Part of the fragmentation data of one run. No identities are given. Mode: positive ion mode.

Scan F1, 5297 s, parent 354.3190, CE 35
278.1595/57 | 295.3349/64 | 313.0885/999 | 326.3614/73 | 331.0324/360 | 336.2599/852 | 337.1566/68

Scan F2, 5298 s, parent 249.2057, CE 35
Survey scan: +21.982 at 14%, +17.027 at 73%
100.9633/65 | 105.1058/35 | 114.9282/343 | 116.9741/118 | 122.0734/59 | 123.0902/36 | 171.0240/48 | 172.9336/999 | 216.1086/73 | 231.0711/150

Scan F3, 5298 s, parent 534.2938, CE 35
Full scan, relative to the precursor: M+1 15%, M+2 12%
165.0495/151 | 166.0799/78 | 208.0535/89 | 208.9459/147 | 210.0500/172 | 221.0333/113 | 222.0358/136 | 237.1322/231 | 238.1493/472 | 254.0036/127 | 265.0313/139 | 265.8787/118 | 280.9014/146 | 281.9486/165 | 298.0348/74 | 309.0120/114 | 310.0035/86 | 325.1036/131 | 326.0631/140 | 409.8904/80 | 425.1085/100 | 425.9219/204 | 426.8607/377 | 427.8046/999 | 475.4296/142 | 499.7325/111 | 517.0692/234 | 517.7501/124

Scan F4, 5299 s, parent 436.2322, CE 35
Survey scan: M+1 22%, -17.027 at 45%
136.9973/83 | 147.0475/38 | 175.1331/39 | 176.0112/43 | 222.1911/56 | 222.9939/57 | 231.0171/35 | 275.1209/126 | 277.2536/31 | 285.0880/64 | 325.3314/31 | 348.1887/43 | 352.2527/35 | 358.2262/43 | 364.3860/37 | 378.2882/64 | 382.8033/32 | 397.9558/31 | 401.1508/136 | 401.8230/48 | 404.3805/47 | 407.3058/52 | 417.1722/160 | 418.4563/999 | 419.2690/417 | 422.1985/47

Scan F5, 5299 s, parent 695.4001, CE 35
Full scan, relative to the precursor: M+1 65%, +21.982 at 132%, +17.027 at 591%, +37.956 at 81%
313.2444/129 | 333.7709/232 | 345.1727/201 | 347.3311/180 | 349.3362/253 | 381.1118/119 | 385.2115/192 | 385.9231/225 | 427.2079/168 | 433.3304/190 | 443.3132/230 | 447.3216/161 | 449.5092/241 | 451.4292/162 | 463.5684/244 | 491.3850/318 | 507.4127/209 | 523.3932/234 | 539.4691/290 | 577.9692/214 | 582.1867/177 | 607.2252/123 | 631.0955/172 | 635.3774/390 | 647.6403/347 | 649.4102/227 | 676.2466/173 | 677.7217/999

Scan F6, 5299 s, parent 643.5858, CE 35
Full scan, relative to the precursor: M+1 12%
225.1498/350 | 268.9901/217 | 279.0638/328 | 291.1588/229 | 317.2945/292 | 365.2186/206 | 373.4534/221 | 393.3689/271 | 395.3133/388 | 399.3627/211 | 407.4951/203 | 437.1423/251 | 441.0925/315 | 443.4708/339 | 481.0336/365 | 511.4261/218 | 513.1484/380 | 529.4629/236 | 539.3129/265 | 553.3904/341 | 569.4373/735 | 572.2991/205 | 575.9855/473 | 597.4558/263 | 606.7432/526 | 608.4252/376 | 625.2821/999 | 626.1166/367

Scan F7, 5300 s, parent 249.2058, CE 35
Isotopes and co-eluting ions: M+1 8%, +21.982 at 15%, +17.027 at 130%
115.0363/329 | 116.9976/173 | 121.9898/83 | 122.9837/84 | 170.9893/36 | 173.0861/999 | 174.8868/93 | 189.1652/54 | 193.0950/36 | 203.1069/35 | 215.9499/164 | 231.0656/211 | 234.1537/33 | 247.0900/48

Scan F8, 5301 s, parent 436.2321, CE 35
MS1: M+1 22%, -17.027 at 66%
140.9457/42 | 240.9364/38 | 243.0276/41 | 261.3022/45 | 263.3130/35 | 264.9689/78 | 270.2009/51 | 271.1858/62 | 271.9608/55 | 275.3137/54 | 313.3329/37 | 320.2692/79 | 329.0845/37 | 333.2502/42 | 351.1335/46 | 353.0981/146 | 362.3264/67 | 376.0088/77 | 378.2705/118 | 380.1324/57 | 392.3284/94 | 393.4650/46 | 400.2278/109 | 401.3534/193 | 404.3623/36 | 417.3958/242 | 418.3554/999 | 419.1313/507

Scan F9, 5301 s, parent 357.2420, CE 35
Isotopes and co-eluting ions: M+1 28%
135.1722/34 | 151.0641/100 | 153.9372/51 | 161.0584/37 | 176.1818/52 | 178.1031/81 | 191.1606/421 | 192.1601/237 | 202.0602/46 | 204.0748/40 | 205.1528/100 | 206.1285/102 | 220.1193/39 | 242.0742/181 | 258.2329/299 | 259.0867/192 | 260.1229/443 | 273.1803/68 | 274.2188/232 | 284.1510/58 | 302.2509/82 | 309.2500/38 | 311.9351/46 | 316.2570/39 | 322.1889/103 | 327.2438/42 | 340.2861/999 | 341.2615/198

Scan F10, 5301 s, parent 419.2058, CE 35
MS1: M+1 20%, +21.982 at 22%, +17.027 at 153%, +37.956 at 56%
151.1211/293 | 157.0532/60 | 169.0709/81 | 185.9351/96 | 193.1785/166 | 197.0850/123 | 210.9331/61 | 231.0081/394 | 243.2377/82 | 255.0715/149 | 268.9328/91 | 298.2098/62 | 313.6884/86 | 316.8866/68 | 326.0811/62 | 335.3358/249 | 340.6640/72 | 345.1848/134 | 357.9367/450 | 359.0039/109 | 364.3194/58 | 367.3346/79 | 370.0796/54 | 373.2502/209 | 375.3212/68 | 378.1498/92 | 390.9980/77 | 401.2267/999

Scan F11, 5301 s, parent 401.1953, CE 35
140.9449/301 | 151.0151/300 | 153.1345/224 | 155.0207/633 | 158.9072/180 | 167.0007/274 | 169.0693/303 | 170.9129/180 | 185.0056/269 | 193.1406/165 | 197.1357/292 | 198.9666/192 | 211.2048/360 | 213.0909/171 | 215.0674/390 | 225.1829/315 | 229.2062/360 | 243.2526/453 | 271.1746/257 | 283.2205/290 | 303.0903/358 | 311.3105/361 | 313.2360/712 | 317.1169/631 | 331.1811/390 | 339.2635/322 | 355.2094/407 | 383.0601/999

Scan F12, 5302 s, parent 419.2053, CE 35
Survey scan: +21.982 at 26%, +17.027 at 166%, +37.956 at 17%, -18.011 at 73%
137.1600/79 | 151.0149/222 | 152.9286/73 | 181.2084/54 | 207.0220/94 | 231.0649/86 | 255.0386/83 | 271.0403/72 | 281.1210/74 | 285.0912/113 | 287.3478/73 | 289.1182/80 | 299.2152/110 | 300.9256/53 | 335.1366/118 | 341.1431/55 | 345.1963/107 | 351.1791/61 | 355.3804/52 | 359.2308/154 | 361.3836/334 | 373.6794/72 | 377.2975/135 | 378.3471/67 | 391.3950/122 | 400.0544/155 | 401.3487/999 | 404.3152/52

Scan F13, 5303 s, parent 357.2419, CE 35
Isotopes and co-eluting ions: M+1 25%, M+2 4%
149.1524/49 | 151.1487/59 | 152.0509/56 | 176.1286/46 | 177.7950/64 | 184.1719/64 | 191.0242/432 | 192.0760/529 | 202.1076/56 | 205.1880/55 | 222.0070/51 | 230.1243/84 | 232.9398/57 | 241.1188/58 | 242.2432/99 | 257.1550/95 | 258.1991/282 | 259.1093/200 | 260.1818/552 | 273.1841/137 | 274.1887/285 | 284.3026/85 | 302.2787/104 | 322.3264/91 | 326.7183/92 | 339.2549/56 | 340.2811/999 | 341.2478/89

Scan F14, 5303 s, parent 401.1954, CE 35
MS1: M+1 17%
130.9907/310 | 141.0538/281 | 143.0436/238 | 144.9952/372 | 150.8061/282 | 153.0621/268 | 154.9824/610 | 169.0014/488 | 171.1932/236 | 173.1049/255 | 182.9887/280 | 195.1272/335 | 211.0603/409 | 213.0382/291 | 215.0352/447 | 225.0687/372 | 229.2285/410 | 243.1782/377 | 263.1213/311 | 283.1701/454 | 303.0813/559 | 311.3004/431 | 313.1422/999 | 317.1404/867 | 331.1320/270 | 339.2589/597 | 355.2944/478 | 383.2650/999

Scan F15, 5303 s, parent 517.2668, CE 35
162.8487/135 | 179.1601/127 | 208.9702/324 | 210.1004/259 | 211.1584/213 | 255.2256/399 | 261.2726/153 | 267.2300/203 | 291.7066/182 | 295.2573/158 | 301.2886/186 | 323.2955/412 | 329.2218/157 | 359.2767/212 | 385.1350/122 | 389.1077/162 | 403.4310/162 | 411.3560/332 | 435.0135/247 | 443.2061/197 | 455.2137/232 | 457.3709/180 | 459.3893/354 | 460.4729/161 | 463.1007/120 | 471.4048/200 | 473.3897/240 | 499.1550/999

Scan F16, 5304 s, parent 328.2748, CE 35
129.0974/40 | 214.1684/43 | 228.1965/54 | 249.1176/37 | 250.2590/63 | 269.1503/49 | 282.2844/32 | 310.1884/999 | 311.0468/33

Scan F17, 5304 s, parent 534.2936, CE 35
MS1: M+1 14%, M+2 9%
164.9791/167 | 166.9917/124 | 209.0169/192 | 211.0087/151 | 220.9395/141 | 222.9665/190 | 236.9541/263 | 238.0609/238 | 239.1664/588 | 253.0739/109 | 265.1309/108 | 267.0333/145 | 281.9074/144 | 283.0227/270 | 310.9390/156 | 326.6512/230 | 370.9076/112 | 384.8746/109 | 410.8765/112 | 425.0209/151 | 426.0559/120 | 426.9323/662 | 428.1585/460 | 428.9150/999 | 458.6879/116 | 500.7603/129 | 517.3896/115 | 518.3232/112

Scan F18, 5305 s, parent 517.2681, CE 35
179.0984/79 | 227.0918/95 | 255.3025/96 | 266.8765/90 | 271.1589/139 | 294.9264/89 | 299.3067/180 | 306.9451/110 | 319.0163/177 | 327.2167/236 | 329.4045/113 | 333.2750/132 | 358.8613/137 | 361.4055/71 | 364.2325/123 | 385.2687/251 | 409.9874/111 | 429.0984/188 | 443.1406/107 | 459.4476/238 | 461.1767/75 | 471.4794/71 | 473.3796/130 | 476.5301/91 | 481.2468/94 | 483.2281/88 | 499.2321/999 | 507.4915/74

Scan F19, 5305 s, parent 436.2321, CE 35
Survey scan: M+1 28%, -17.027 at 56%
209.1070/67 | 234.8974/122 | 249.0438/100 | 259.1952/70 | 263.2956/56 | 264.1981/66 | 267.1956/79 | 279.2063/139 | 285.2286/66 | 291.2499/59 | 319.3645/88 | 321.0820/55 | 329.9323/66 | 333.3727/78 | 335.1022/168 | 349.3630/136 | 353.2258/124 | 359.1803/54 | 363.1367/134 | 369.2066/80 | 375.3854/85 | 377.1465/422 | 379.2159/240 | 402.0228/123 | 405.4198/191 | 409.2000/75 | 419.4984/999 | 420.4348/78

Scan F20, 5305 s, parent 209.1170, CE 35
121.0542/65 | 149.0714/74 | 162.0918/49 | 168.0088/420 | 177.0446/189 | 178.1220/76 | 181.0041/667 | 191.0014/35 | 194.1192/999

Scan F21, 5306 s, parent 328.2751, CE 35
213.2494/33 | 214.1754/37 | 228.1916/34 | 250.2278/34 | 268.1177/31 | 310.2168/999

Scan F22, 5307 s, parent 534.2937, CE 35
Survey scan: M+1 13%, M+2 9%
165.0453/187 | 177.0066/86 | 207.1281/91 | 208.8832/288 | 209.9881/272 | 211.0661/224 | 223.0566/151 | 234.8535/120 | 237.1126/229 | 239.1658/780 | 252.8928/79 | 265.0577/130 | 267.0068/117 | 281.9760/91 | 283.0522/389 | 296.9937/75 | 308.8459/209 | 310.1610/110 | 311.0887/226 | 326.9960/227 | 370.9080/90 | 410.8204/122 | 426.3979/171 | 427.0817/581 | 428.2253/675 | 429.0820/999 | 500.6000/86 | 517.9694/184

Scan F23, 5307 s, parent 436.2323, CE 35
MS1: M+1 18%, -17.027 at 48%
157.1155/48 | 175.2282/55 | 203.2257/62 | 210.1826/85 | 222.9176/49 | 249.3008/76 | 279.0890/60 | 289.1556/49 | 293.2674/59 | 303.1192/46 | 311.3045/51 | 323.2738/82 | 337.2452/51 | 349.1828/165 | 351.3774/154 | 353.2686/85 | 360.3648/109 | 363.2556/57 | 367.2361/130 | 377.2263/229 | 379.4092/156 | 391.4232/131 | 401.0955/177 | 402.1903/134 | 409.1018/46 | 419.3612/999 | 420.2850/128 | 428.0417/49

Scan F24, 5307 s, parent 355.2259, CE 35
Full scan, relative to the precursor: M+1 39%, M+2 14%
149.0944/109 | 150.9271/38 | 160.9870/57 | 183.2144/39 | 195.2309/31 | 203.2419/59 | 205.0559/58 | 217.1981/49 | 223.1890/83 | 224.1062/33 | 253.1972/44 | 255.2224/80 | 257.1058/155 | 267.0785/233 | 295.1025/64 | 299.2374/41 | 309.0236/34 | 313.2232/272 | 314.2405/360 | 325.1588/47 | 326.3535/74 | 327.1869/84 | 331.1536/165 | 332.2006/97 | 337.2058/999 | 338.2248/95 | 346.2003/37

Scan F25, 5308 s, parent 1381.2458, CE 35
756.2994/999 | 864.5447/301 | 1001.2922/484 | 1143.6196/301 | 1174.7488/890 | 1185.2480/301

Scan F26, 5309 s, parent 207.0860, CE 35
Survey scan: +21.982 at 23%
68.9473/51 | 82.9775/45 | 88.9479/140 | 110.9951/102 | 128.8650/287 | 133.0653/389 | 144.9973/316 | 149.0330/72 | 151.0779/814 | 160.9723/52 | 163.1285/54 | 175.1208/67 | 176.0630/439 | 177.1380/146 | 179.0781/111 | 189.0558/999 | 192.0639/78

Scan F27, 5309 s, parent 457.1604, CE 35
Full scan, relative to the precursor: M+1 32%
163.1546/210 | 175.1572/528 | 189.0312/275 | 201.2425/336 | 205.1630/991 | 215.2060/619 | 231.1930/358 | 241.1649/241 | 243.2355/230 | 255.0609/288 | 307.0659/212 | 308.9597/550 | 315.0826/250 | 325.2547/559 | 331.2196/746 | 353.0680/628 | 383.1489/401 | 393.2507/245 | 397.0842/790 | 402.1502/262 | 410.8150/373 | 413.2392/375 | 420.8342/465 | 421.6682/537 | 425.5124/565 | 427.0258/250 | 438.6880/999 | 439.4713/845

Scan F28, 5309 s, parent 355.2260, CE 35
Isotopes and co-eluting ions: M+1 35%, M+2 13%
148.9733/93 | 150.9394/112 | 165.1320/40 | 191.0961/39 | 205.0158/55 | 212.9779/33 | 231.2202/36 | 253.1223/52 | 257.2280/208 | 266.9216/278 | 277.1298/30 | 280.8935/55 | 285.1450/44 | 291.2219/53 | 295.1068/133 | 297.2264/92 | 298.8929/51 | 309.1987/72 | 313.2376/282 | 314.1906/233 | 319.0974/31 | 320.3659/31 | 327.3933/48 | 331.3910/148 | 332.1263/51 | 336.2155/106 | 337.3358/999 | 338.7607/50

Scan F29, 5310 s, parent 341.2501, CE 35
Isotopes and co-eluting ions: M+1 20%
156.9652/31 | 181.0213/45 | 247.2953/57 | 299.2402/32 | 305.2851/57 | 313.1995/34 | 323.2016/999

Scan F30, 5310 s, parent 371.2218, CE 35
141.9633/40 | 148.9673/112 | 163.0177/46 | 177.0596/54 | 191.1754/68 | 209.0694/66 | 229.0442/45 | 231.1337/72 | 236.8625/68 | 239.1482/48 | 255.3128/242 | 271.0974/73 | 273.0756/264 | 279.8772/41 | 283.2243/101 | 294.3652/45 | 296.1893/98 | 297.1579/72 | 313.2032/40 | 314.7849/70 | 325.1344/193 | 337.3571/70 | 338.9836/67 | 341.3443/55 | 343.2844/42 | 353.0820/999 | 353.9171/93 | 355.0909/285

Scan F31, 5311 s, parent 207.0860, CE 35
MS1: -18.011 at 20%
68.9807/30 | 88.9052/213 | 109.0098/33 | 111.0079/87 | 128.9055/299 | 132.9900/382 | 145.0220/241 | 148.8769/51 | 151.0674/819 | 161.0584/32 | 165.1167/62 | 175.1298/80 | 176.0350/519 | 177.1078/130 | 179.1287/77 | 188.9700/999 | 191.8952/73

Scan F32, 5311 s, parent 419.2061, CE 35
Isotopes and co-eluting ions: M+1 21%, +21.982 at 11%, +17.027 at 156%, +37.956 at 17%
150.9893/164 | 169.1055/91 | 192.9048/55 | 205.1119/62 | 207.1083/90 | 212.9626/81 | 219.1713/49 | 221.1207/230 | 231.1159/198 | 231.9028/88 | 234.2287/52 | 283.0438/64 | 307.1017/56 | 308.0402/65 | 310.3633/58 | 318.3278/60 | 346.3141/72 | 357.1916/73 | 366.3905/65 | 374.0817/60 | 375.1286/155 | 376.0367/99 | 378.9452/70 | 383.4619/78 | 392.0857/70 | 401.3927/346 | 402.3392/999 | 403.1994/97

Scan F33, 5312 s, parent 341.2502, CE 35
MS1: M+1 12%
121.0512/40 | 135.0754/33 | 181.1284/57 | 182.9090/30 | 247.2957/54 | 305.1732/49 | 323.2379/999

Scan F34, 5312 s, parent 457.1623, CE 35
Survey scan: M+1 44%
133.0054/159 | 145.1792/133 | 170.8038/191 | 197.2260/148 | 201.2085/382 | 205.2161/112 | 209.1870/141 | 215.2448/272 | 222.8718/236 | 243.1356/98 | 253.2278/111 | 311.1862/95 | 327.2114/115 | 365.3962/120 | 367.3135/99 | 379.2985/97 | 383.2665/194 | 393.2846/128 | 395.4878/135 | 397.4304/104 | 399.4586/110 | 401.1110/245 | 412.0441/115 | 421.2026/589 | 427.2253/109 | 438.2365/339 | 439.3238/999 | 447.3982/111

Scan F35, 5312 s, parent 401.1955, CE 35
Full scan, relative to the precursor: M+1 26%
133.0027/238 | 141.0649/415 | 153.0610/238 | 155.0373/385 | 156.0214/276 | 169.0875/312 | 184.0660/264 | 211.2336/220 | 215.0597/239 | 225.2053/226 | 226.2798/238 | 230.1924/333 | 243.1542/272 | 244.2592/257 | 256.2296/268 | 263.0150/239 | 283.2280/380 | 284.1906/270 | 304.2471/231 | 313.2907/484 | 314.2318/840 | 317.2804/293 | 318.2647/583 | 340.2402/251 | 355.2037/222 | 356.3148/449 | 383.2037/412 | 384.2574/999

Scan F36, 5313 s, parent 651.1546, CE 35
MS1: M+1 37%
271.0650/999 | 432.9865/53 | 519.0823/547 | 565.1347/59

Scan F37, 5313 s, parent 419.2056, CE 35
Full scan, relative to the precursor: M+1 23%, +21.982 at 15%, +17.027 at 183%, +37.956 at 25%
142.9422/60 | 151.0148/501 | 164.9119/71 | 169.0869/158 | 187.8772/71 | 195.1956/65 | 203.2001/58 | 221.1293/456 | 231.1411/611 | 231.9746/209 | 256.3220/77 | 268.1437/108 | 274.2018/70 | 283.2592/131 | 294.2092/75 | 325.3133/59 | 329.8506/125 | 332.9513/78 | 338.0084/162 | 339.2957/116 | 343.3150/106 | 359.3372/103 | 385.0937/110 | 388.7048/59 | 391.2711/95 | 401.2189/404 | 402.3012/999 | 403.0751/379

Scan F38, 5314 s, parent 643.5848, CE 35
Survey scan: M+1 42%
197.2111/242 | 251.2635/179 | 263.0143/168 | 321.3045/164 | 326.7764/177 | 349.2754/220 | 421.2699/208 | 438.9534/218 | 449.1762/202 | 459.1619/194 | 495.3579/282 | 511.1774/338 | 513.2275/246 | 525.1316/352 | 548.5956/302 | 555.3141/872 | 562.3640/248 | 569.6861/268 | 576.4011/311 | 583.5867/289 | 585.3281/293 | 590.4192/689 | 597.4643/301 | 607.4614/161 | 608.5092/478 | 611.5375/185 | 614.3338/426 | 625.3304/999

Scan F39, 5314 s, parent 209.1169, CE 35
120.9923/55 | 149.0410/54 | 162.0628/44 | 167.1631/35 | 168.0725/427 | 176.9954/146 | 178.0367/82 | 181.0336/545 | 191.1186/41 | 194.0812/999

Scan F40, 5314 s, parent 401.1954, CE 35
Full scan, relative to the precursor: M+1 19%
151.0164/206 | 155.1552/589 | 156.0422/289 | 158.8809/227 | 169.2139/212 | 170.1217/254 | 182.1140/203 | 196.0981/195 | 211.9482/317 | 216.1489/276 | 225.1438/207 | 226.2248/200 | 244.1810/388 | 263.0118/192 | 268.0928/263 | 283.3044/214 | 313.2974/242 | 314.2192/561 | 317.1837/393 | 318.1840/631 | 331.2083/195 | 332.2154/197 | 340.3163/443 | 356.3480/637 | 383.1687/220 | 384.2063/999 | 385.1246/224 | 393.1381/201

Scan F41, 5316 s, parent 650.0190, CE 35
237.2756/107 | 271.1485/235 | 281.1948/87 | 291.3596/91 | 345.3376/112 | 353.2714/143 | 369.0802/141 | 379.1971/96 | 393.1544/158 | 433.2689/84 | 446.8292/97 | 450.3351/95 | 458.3430/88 | 459.4161/183 | 491.5027/105 | 501.3671/89 | 505.4793/100 | 519.4736/171 | 533.2095/141 | 561.2459/95 | 575.0079/116 | 589.2520/192 | 591.4512/177 | 593.2200/182 | 603.3794/360 | 618.5105/106 | 631.5775/999 | 632.4686/240

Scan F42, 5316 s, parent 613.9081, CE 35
238.8837/200 | 323.1324/219 | 327.0841/268 | 338.8950/276 | 351.1424/282 | 352.3505/252 | 356.9951/236 | 393.2796/388 | 423.2067/289 | 459.5552/325 | 464.5121/346 | 477.5101/245 | 479.1409/398 | 481.1707/544 | 482.0448/345 | 483.3582/760 | 497.4005/526 | 525.0932/201 | 539.3887/299 | 551.3864/323 | 563.4816/365 | 567.1671/315 | 568.3173/614 | 570.1097/314 | 574.2405/363 | 581.4494/322 | 595.2719/999 | 596.1839/543

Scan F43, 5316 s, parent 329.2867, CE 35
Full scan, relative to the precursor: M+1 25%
173.0080/30 | 174.9727/38 | 176.9265/40 | 183.0481/46 | 187.1014/63 | 196.8956/55 | 215.2216/36 | 250.9930/184 | 252.9712/317 | 255.1309/189 | 283.2841/140 | 288.0249/32 | 293.1796/74 | 297.2959/59 | 301.0729/86 | 311.2135/999 | 314.2008/31

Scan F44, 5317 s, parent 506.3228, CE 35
176.8817/52 | 273.1252/37 | 291.3466/39 | 302.2091/37 | 365.3932/735 | 432.2835/38 | 488.3206/999

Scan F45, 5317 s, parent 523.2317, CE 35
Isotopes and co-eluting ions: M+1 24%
177.1023/212 | 183.9952/528 | 237.0804/79 | 241.2145/76 | 253.2254/65 | 268.2730/113 | 269.1754/77 | 309.3732/82 | 310.3564/69 | 311.2884/118 | 333.2346/98 | 337.1490/139 | 338.3444/74 | 379.1224/69 | 390.4088/79 | 411.4563/70 | 421.3564/109 | 435.3691/262 | 461.2719/159 | 463.4220/234 | 465.2821/176 | 467.5613/70 | 477.4566/71 | 486.4971/155 | 499.8118/136 | 504.3304/503 | 505.4066/999 | 513.7576/64

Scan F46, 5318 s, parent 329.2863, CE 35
137.1326/52 | 181.1067/31 | 183.0551/42 | 185.1623/37 | 214.9515/47 | 233.1567/36 | 250.9625/235 | 252.9224/308 | 255.0330/106 | 283.2343/41 | 288.0065/44 | 297.2659/82 | 311.1880/999 | 311.9159/31

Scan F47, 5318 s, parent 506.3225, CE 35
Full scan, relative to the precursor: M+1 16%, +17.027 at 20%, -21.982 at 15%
365.3874/717 | 444.8853/83 | 445.5364/70 | 447.1013/77 | 488.3025/999

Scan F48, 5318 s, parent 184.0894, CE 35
112.0130/37 | 123.9412/43 | 129.8589/55 | 138.1008/45 | 141.0449/64 | 148.0514/550 | 156.0250/43 | 166.0122/999 | 169.1271/42

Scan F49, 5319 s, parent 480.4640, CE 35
168.9955/113 | 186.1964/119 | 198.9507/75 | 200.9900/162 | 251.1761/83 | 301.0586/163 | 308.2295/75 | 311.1344/77 | 336.3945/91 | 340.1340/122 | 348.2528/67 | 349.1827/316 | 371.0864/182 | 380.2576/69 | 406.1416/169 | 420.1459/206 | 427.0867/113 | 434.0921/98 | 435.3304/135 | 436.2243/250 | 437.2018/87 | 439.9979/67 | 444.0264/537 | 448.4779/194 | 461.6844/110 | 462.3430/999 | 463.3640/287 | 466.0178/69

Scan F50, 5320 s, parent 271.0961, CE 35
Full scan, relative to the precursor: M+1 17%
153.0180/40 | 202.9858/999 | 253.0798/34

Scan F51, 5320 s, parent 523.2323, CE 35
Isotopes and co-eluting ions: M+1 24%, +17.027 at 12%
177.0521/189 | 184.0626/999 | 278.1410/64 | 311.2397/53 | 329.3599/64 | 335.2969/207 | 337.1689/194 | 338.4058/228 | 339.2363/90 | 351.3546/61 | 365.2224/56 | 388.9954/59 | 391.0732/54 | 393.2546/117 | 405.3336/56 | 407.2714/59 | 411.4534/74 | 435.4552/109 | 449.3426/172 | 462.7352/61 | 463.4315/226 | 464.2887/110 | 465.2886/126 | 466.5497/56 | 482.0704/80 | 493.3725/84 | 504.5344/677 | 505.4232/846

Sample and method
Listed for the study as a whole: Petroselinum crispum, blank sample
Mass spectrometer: LTQ-FT (Thermo Fisher Scientific)
Sample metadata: cultivar: Paramount; organism: Petroselinum crispum; treatment: greenhouse grown; tissue: shoot
Study: LC-MS analysis of parsley
Repository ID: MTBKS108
